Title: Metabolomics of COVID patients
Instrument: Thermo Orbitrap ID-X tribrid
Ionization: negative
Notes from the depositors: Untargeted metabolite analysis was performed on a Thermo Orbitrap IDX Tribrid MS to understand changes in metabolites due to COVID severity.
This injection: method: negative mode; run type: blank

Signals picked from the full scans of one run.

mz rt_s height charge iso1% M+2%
116.926 351 4.5e6 1 0 -
100.932 352 1.7e6 - - -
89.023 352 9.2e5 - - -
100.931 354 1.9e6 - - -
112.983 354 1.2e6 - - -
116.926 355 4.3e6 - - -
99.924 355 1.7e6 - - -
116.926 356 4.3e6 1 0 -
100.931 356 1.9e6 - - -
112.983 356 1.2e6 - - -
89.023 357 8.8e5 - - -
100.931 360 1.8e6 - - -
112.983 360 1.2e6 - - -
89.023 361 9.4e5 - - -
112.983 362 1.2e6 - - -
99.924 362 1.7e6 - - -
100.932 363 1.8e6 - - -
116.926 364 4.4e6 - - -
100.931 364 1.9e6 - - -
112.983 364 1.3e6 - - -
99.924 365 1.7e6 - - -
116.926 365 4.1e6 - - -
112.983 365 1.2e6 - - -
89.023 367 9.3e5 - - -
100.931 368 1.9e6 - - -
89.023 369 9.1e5 - - -
116.926 370 4.3e6 1 0 -
112.983 370 1.2e6 - - -
116.926 372 4.5e6 1 0 -
99.924 372 1.9e6 - - -
89.023 373 9.3e5 - - -
100.931 373 2.0e6 - - -
99.924 374 1.6e6 - - -
112.983 374 1.2e6 - - -
116.926 375 4.1e6 1 0 -
100.931 375 1.9e6 - - -
116.926 377 4.3e6 - - -
100.931 377 2.0e6 - - -
112.983 377 1.3e6 - - -
99.924 378 1.9e6 - - -
99.924 380 1.9e6 - - -
116.926 381 4.2e6 - - -
100.931 381 1.9e6 - - -
89.023 382 9.2e5 - - -
116.926 382 4.4e6 1 0 -
100.931 382 2.0e6 - - -
99.924 382 1.9e6 - - -
112.983 382 1.3e6 - - -
99.924 384 1.8e6 - - -
112.983 384 1.3e6 - - -
116.926 389 4.3e6 - - -
99.924 390 1.8e6 - - -
112.983 390 1.3e6 - - -
89.023 390 8.7e5 - - -
89.023 392 8.8e5 - - -
100.931 393 2.1e6 - - -
112.983 393 1.3e6 - - -
116.926 394 4.4e6 - - -
89.023 394 9.0e5 - - -
116.926 395 4.5e6 1 0 -
100.931 395 2.1e6 1 0 -
112.983 395 1.3e6 - - -
99.924 396 1.9e6 1 0 -
100.932 397 2.0e6 1 0 -
116.926 397 4.3e6 1 0 -
112.983 398 1.3e6 - - -
100.931 401 2.1e6 - - -
99.924 401 1.8e6 1 1 -
100.932 402 1.9e6 - - -
99.924 402 1.8e6 - - -
100.931 404 2.1e6 - - -
99.924 404 1.9e6 - - -
116.926 404 4.0e6 - - -
112.983 405 1.3e6 - - -
116.926 405 4.4e6 - - -
100.932 407 2.0e6 - - -
116.926 407 4.4e6 1 0 -
100.931 407 2.1e6 - - -
100.932 408 2.1e6 - - -
112.983 408 1.4e6 - - -
89.023 408 9.3e5 - - -
116.926 409 4.6e6 1 0 -
100.931 409 2.1e6 - - -
99.924 409 1.8e6 - - -
100.932 412 2.1e6 - - -
99.924 412 1.9e6 - - -
116.926 412 4.3e6 - - -
100.932 412 2.1e6 - - -
99.924 412 1.8e6 - - -
89.023 412 8.8e5 - - -
100.931 413 2.1e6 - - -
100.932 416 2.1e6 - - -
100.931 417 1.9e6 - - -
116.926 417 4.1e6 1 0 -
100.932 417 1.9e6 - - -
112.983 417 1.2e6 - - -
116.926 418 4.3e6 1 0 -
100.931 418 2.2e6 - - -
99.924 418 1.9e6 1 0 -
112.983 420 1.4e6 - - -
99.924 421 1.8e6 - - -
112.983 421 1.3e6 - - -
116.926 422 4.4e6 - - -
100.931 422 2.2e6 - - -
99.924 422 1.9e6 - - -
112.983 422 1.4e6 - - -
89.023 422 8.4e5 - - -
89.023 424 8.0e5 - - -
99.924 424 1.7e6 - - -
112.983 424 1.2e6 - - -
116.926 425 4.2e6 1 0 -
100.931 428 2.2e6 - - -
116.926 429 4.3e6 - - -
99.924 429 1.9e6 - - -
112.983 429 1.4e6 - - -
100.932 430 2.2e6 - - -
116.926 431 4.4e6 - - -
89.023 431 8.4e5 - - -
100.931 431 2.2e6 - - -
112.983 431 1.3e6 - - -
116.926 432 4.3e6 1 0 -
99.924 432 1.9e6 - - -
112.983 432 1.4e6 - - -
100.932 433 2.2e6 - - -
100.931 434 2.2e6 - - -
99.924 434 1.9e6 - - -
112.983 434 1.4e6 - - -
100.932 435 2.1e6 - - -
116.926 435 4.3e6 1 0 -
112.983 436 1.3e6 - - -
100.931 437 2.2e6 - - -
116.926 438 4.3e6 1 0 -
89.023 439 8.1e5 - - -
99.924 440 2.0e6 - - -
116.926 441 4.2e6 - - -
100.931 442 2.3e6 - - -
99.924 444 1.8e6 - - -
100.931 444 2.4e6 - - -
89.023 444 8.0e5 - - -
99.924 445 1.9e6 - - -
116.926 446 4.3e6 1 0 -
99.924 447 1.8e6 - - -
112.983 447 1.5e6 - - -
89.023 448 8.1e5 - - -
99.924 449 2.0e6 - - -
100.931 449 2.2e6 - - -
116.926 450 4.5e6 - - -
112.983 450 1.3e6 - - -
112.983 451 1.4e6 - - -
89.023 451 8.3e5 - - -
100.931 452 2.3e6 - - -
100.931 455 2.4e6 - - -
116.926 455 4.3e6 1 0 -
99.924 455 2.0e6 - - -
112.983 455 1.5e6 - - -
100.931 456 2.3e6 - - -
100.931 456 2.2e6 - - -
116.926 457 4.4e6 - - -
100.931 457 2.4e6 - - -
112.983 461 1.5e6 - - -
89.023 461 8.1e5 - - -
116.926 461 4.5e6 - - -
100.931 461 2.4e6 - - -
99.924 461 2.0e6 - - -
100.931 465 2.3e6 - - -
100.931 466 2.2e6 - - -
99.924 467 2.0e6 - - -
116.926 468 4.4e6 - - -
100.931 468 2.4e6 - - -
116.926 471 4.2e6 - - -
100.931 471 2.3e6 - - -
112.983 471 1.4e6 - - -
112.983 474 1.5e6 - - -
116.926 474 4.3e6 1 0 -
100.931 474 2.4e6 1 0 -
99.924 474 2.0e6 1 0 -
116.926 475 4.4e6 - - -
100.932 475 2.3e6 1 0 -
116.926 477 4.4e6 1 0 -
100.932 478 2.5e6 - - -
116.926 479 4.5e6 - - -
100.931 479 2.3e6 - - -
116.926 481 4.2e6 - - -
99.924 481 1.9e6 - - -
112.983 481 1.4e6 - - -
89.023 481 7.9e5 - - -
116.926 481 4.5e6 - - -
99.924 482 2.1e6 - - -
112.983 482 1.5e6 - - -
100.931 483 2.5e6 - - -
99.924 483 1.9e6 - - -
112.983 486 1.5e6 - - -
99.924 486 2.1e6 - - -
100.932 487 2.4e6 - - -
100.931 488 2.4e6 - - -
100.932 491 2.6e6 - - -
99.924 491 2.1e6 - - -
112.983 491 1.6e6 - - -
116.926 492 4.3e6 1 0 -
100.931 492 2.5e6 - - -
